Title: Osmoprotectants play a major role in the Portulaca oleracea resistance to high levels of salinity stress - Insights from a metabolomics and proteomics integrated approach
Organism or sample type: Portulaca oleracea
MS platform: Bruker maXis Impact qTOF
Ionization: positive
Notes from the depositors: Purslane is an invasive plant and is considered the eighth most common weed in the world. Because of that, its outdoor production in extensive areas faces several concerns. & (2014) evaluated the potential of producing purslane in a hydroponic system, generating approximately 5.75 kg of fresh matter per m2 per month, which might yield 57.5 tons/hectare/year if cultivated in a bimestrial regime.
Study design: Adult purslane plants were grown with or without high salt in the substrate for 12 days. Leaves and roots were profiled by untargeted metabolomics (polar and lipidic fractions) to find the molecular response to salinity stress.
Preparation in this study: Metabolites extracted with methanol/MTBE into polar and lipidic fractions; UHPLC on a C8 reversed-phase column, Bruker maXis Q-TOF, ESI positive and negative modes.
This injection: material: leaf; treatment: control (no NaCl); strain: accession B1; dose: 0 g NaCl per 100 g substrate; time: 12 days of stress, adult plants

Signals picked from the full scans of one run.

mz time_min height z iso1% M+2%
461.363 0.08 1.8e3 - - -
512.415 0.09 1.8e3 - - -
438.380 0.09 1.8e3 - - -
407.337 0.09 1.8e3 - - -
1310.975 0.09 1.2e3 - - -
345.277 0.09 1.8e3 - - -
326.305 0.09 1.4e3 - - -
365.371 0.10 1.6e3 - - -
900.800 0.10 1.3e3 - - -
1308.967 0.10 1.2e3 - - -
922.337 0.11 1.3e3 - - -
906.826 0.12 1.7e3 - - -
1543.951 0.13 1.4e3 - - -
498.900 0.14 1.4e3 - - -
492.883 0.14 1.2e3 - - -
300.896 0.14 1.0e3 - - -
317.116 0.15 1.1e3 - - -
302.145 0.16 9.4e2 - - -
838.598 0.17 9.0e2 - - -
809.578 0.18 1.1e3 - - -
925.659 0.18 1.0e3 - - -
371.103 0.18 8.4e2 - - -
345.144 0.19 9.9e2 - - -
495.832 0.19 1.2e3 - - -
431.240 0.19 8.6e2 - - -
558.247 0.20 8.4e2 - - -
306.142 0.20 8.4e2 - - -
331.924 0.20 8.0e2 - - -
700.842 0.23 1.0e3 - - -
354.283 0.23 8.3e2 - - -
372.884 0.23 8.0e2 - - -
297.877 0.24 1.2e3 - - -
378.900 0.25 1.2e3 - - -
839.101 0.25 8.1e2 - - -
531.851 0.28 1.4e3 - - -
372.319 0.28 1.1e3 - - -
539.783 0.28 9.0e2 - - -
492.838 0.30 8.2e2 - - -
868.120 0.31 1.0e3 - - -
360.323 0.31 8.6e2 - - -
